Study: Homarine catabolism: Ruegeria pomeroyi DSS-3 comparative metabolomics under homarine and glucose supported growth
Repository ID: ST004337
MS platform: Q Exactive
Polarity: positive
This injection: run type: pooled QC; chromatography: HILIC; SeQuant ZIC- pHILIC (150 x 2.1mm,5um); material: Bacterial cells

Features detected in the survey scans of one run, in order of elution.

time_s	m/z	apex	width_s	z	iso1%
6	210.058	1.5e5	3	-	-
6	273.127	7.1e4	4	-	-
6	226.053	5.5e4	4	-	-
6	130.098	3.3e4	5	-	-
7	138.066	1.3e5	4	-	-
7	112.087	1.3e5	5	-	-
7	109.102	1.2e5	4	-	-
7	170.027	1.2e5	3	-	-
7	202.109	1.2e5	4	-	-
7	70.066	1.2e5	67	-	-
7	97.065	1.1e5	4	-	-
7	95.086	1.1e5	4	-	-
7	101.035	1.1e5	4	-	-
7	115.051	1.1e5	4	-	-
7	113.060	1.0e5	3	-	-
7	100.087	9.2e4	3	-	-
7	153.077	9.1e4	6	-	-
7	66.035	7.7e4	4	-	-
7	154.061	7.6e4	3	-	-
7	93.070	7.6e4	5	-	-
7	89.060	7.3e4	7	-	-
7	103.051	5.7e4	4	-	-
7	127.050	5.6e4	7	-	-
7	169.122	5.3e4	4	-	-
7	139.075	5.0e4	3	-	-
7	119.086	4.8e4	6	-	-
7	166.098	4.3e4	5	-	-
7	392.288	2.8e4	65	-	-
7	227.015	2.7e4	8	-	-
7	199.169	2.5e4	11	-	-
8	97.077	1.6e5	8	-	-
8	111.056	1.6e5	9	-	-
8	128.082	1.5e5	5	-	-
8	259.148	1.4e5	8	1	20
8	110.072	1.3e5	8	-	-
8	87.092	1.2e5	6	-	-
8	127.087	1.0e5	8	-	-
8	344.316	9.4e4	5	-	-
8	129.066	8.7e4	51	-	-
8	113.046	8.4e4	11	-	-
8	115.123	7.6e4	9	-	-
8	117.066	7.4e4	9	-	-
8	115.087	7.2e4	6	-	-
8	168.069	7.0e4	5	-	-
8	145.170	6.9e4	12	-	-
8	142.098	6.8e4	5	-	-
8	110.060	6.7e4	5	-	-
8	139.050	6.6e4	4	-	-
8	122.072	6.3e4	10	-	-
8	316.285	6.2e4	8	-	-
8	152.082	6.2e4	4	-	-
8	162.076	6.0e4	5	-	-
8	109.076	6.0e4	32	-	-
8	89.072	5.9e4	11	-	-
8	139.087	5.7e4	5	-	-
8	116.082	5.3e4	5	-	-
8	143.082	5.1e4	5	-	-
8	103.087	5.1e4	27	-	-
8	127.062	4.6e4	18	-	-
8	156.113	4.6e4	5	-	-
8	154.097	4.5e4	5	-	-
8	128.071	4.4e4	6	-	-
8	151.097	4.4e4	9	-	-
8	138.103	4.4e4	6	-	-
8	129.102	4.3e4	5	-	-
8	462.147	4.2e4	21	1	48
8	299.258	4.1e4	6	-	-
8	142.086	4.0e4	5	-	-
8	156.077	4.0e4	5	-	-
8	148.061	4.0e4	5	-	-
8	155.093	3.9e4	5	-	-
8	150.103	3.8e4	7	-	-
8	195.123	3.8e4	66	-	-
8	131.082	3.6e4	6	-	-
8	131.118	3.6e4	7	-	-
8	144.077	3.5e4	10	-	-
8	108.056	3.4e4	4	-	-
8	332.280	3.1e4	7	-	-
8	168.113	3.1e4	6	-	-
8	145.097	2.7e4	16	-	-
8	172.097	2.5e4	7	-	-
8	160.097	2.5e4	19	-	-
8	142.061	2.5e4	9	-	-
8	144.102	2.2e4	11	-	-
9	223.097	8.0e4	7	-	-
9	177.055	8.0e4	8	-	-
9	88.051	7.4e4	36	-	-
9	130.061	7.1e4	14	-	-
9	102.067	6.5e4	18	-	-
9	257.153	5.6e4	15	-	-
9	285.200	5.5e4	16	-	-
9	256.133	4.6e4	6	-	-
9	195.088	3.6e4	24	-	-
9	171.138	3.0e4	66	-	-
9	268.154	2.9e4	15	-	-
9	76.076	2.7e4	10	-	-
9	193.134	2.6e4	20	-	-
9	245.096	1.8e4	11	-	-
10	352.259	2.4e4	21	-	-
11	279.159	3.0e4	10	-	-
11	145.986	2.1e4	48	-	-
12	436.342	2.6e4	36	-	-
12	133.062	1.6e4	8	-	-
12	213.094	1.5e4	38	-	-
13	149.014	2.4e4	23	-	-
14	273.254	3.1e4	38	-	-
14	270.148	1.9e4	19	-	-
14	175.097	1.7e4	60	-	-
15	428.276	3.4e4	27	-	-
15	130.065	1.7e4	58	-	-
15	202.217	1.5e4	59	-	-
16	136.022	1.6e5	32	-	-
16	136.076	4.8e4	63	-	-
16	149.117	3.1e4	61	-	-
16	67.042	2.2e4	62	-	-
16	103.132	2.2e4	16	-	-
17	94.066	1.7e5	33	1	8
17	158.154	2.4e4	62	-	-
17	190.957	1.8e4	20	-	-
17	179.064	1.8e4	58	-	-
17	358.201	1.7e4	23	-	-
19	296.045	5.5e4	28	-	-
19	60.058	4.3e4	34	-	-
19	708.512	2.3e4	40	-	-
19	394.353	1.7e4	36	-	-
19	212.165	1.5e4	15	-	-
21	91.030	8.4e4	17	-	-
21	115.095	2.1e4	61	-	-
21	133.064	2.0e4	10	-	-
21	106.066	1.9e4	51	-	-
22	229.191	1.5e4	54	-	-
23	151.131	3.1e4	63	-	-
24	144.928	4.0e4	54	-	-
24	365.316	1.6e4	45	-	-
25	120.056	1.9e4	17	-	-
25	120.081	1.6e4	61	-	-
25	367.332	1.6e4	28	-	-
26	150.091	1.8e4	60	-	-
27	107.967	2.3e4	60	-	-
28	133.064	2.6e4	8	-	-
30	89.108	2.3e4	62	-	-
30	538.163	1.8e4	30	-	-
31	69.045	3.4e4	26	-	-
31	199.181	1.7e4	60	-	-
32	156.138	1.8e4	63	-	-
33	537.166	2.3e4	61	-	-
33	189.139	1.7e4	60	-	-
33	192.138	1.6e4	61	-	-
34	88.113	2.8e4	62	-	-
36	106.087	7.4e4	40	-	-
36	112.112	1.8e4	33	-	-
36	89.060	1.6e4	20	-	-
37	128.954	8.9e4	29	-	-
39	133.064	2.5e4	12	-	-
40	165.139	2.0e4	54	-	-
41	371.327	1.5e4	60	-	-
42	243.207	2.6e4	61	-	-
42	78.956	2.1e4	57	-	-
42	438.379	1.6e4	42	-	-
43	302.305	1.8e4	32	-	-
43	191.164	1.6e4	58	-	-
44	133.063	2.1e4	6	-	-
45	69.045	3.2e4	9	-	-
45	104.037	2.7e4	59	-	-
45	258.279	1.6e4	60	-	-
46	275.175	1.9e4	59	-	-
46	222.149	1.8e4	47	-	-
48	229.199	2.2e4	47	-	-
48	475.297	2.2e4	38	-	-
49	119.083	1.8e4	13	-	-
50	400.244	2.6e4	47	-	-
50	139.018	2.0e4	58	-	-
51	162.128	1.9e4	60	-	-
54	315.301	3.2e4	43	-	-
54	133.064	2.3e4	15	-	-
54	84.058	1.8e4	59	-	-
56	400.887	2.7e4	55	-	-
57	90.092	7.1e4	17	-	-
58	240.142	5.5e4	68	-	-
58	208.170	2.9e4	63	-	-
58	445.165	1.6e4	39	-	-
59	226.180	2.7e4	38	-	-
60	65.027	1.8e4	61	-	-
61	316.188	3.6e4	35	-	-
61	235.081	2.6e4	56	-	-
63	107.071	2.8e4	63	-	-
63	193.159	1.8e4	34	-	-
64	216.067	2.0e4	43	-	-
65	304.285	1.6e4	46	-	-
65	330.264	1.6e4	59	-	-
66	261.121	8.5e4	42	1	16
66	91.055	2.9e4	29	-	-
67	211.169	1.9e4	61	-	-
68	610.184	1.7e4	48	-	-
69	792.575	4.8e4	6	-	-
69	342.203	2.3e4	8	-	-
69	217.107	1.8e4	48	-	-
69	147.081	1.6e4	25	-	-
70	230.248	5.4e4	64	-	-
70	161.096	5.0e4	68	-	-
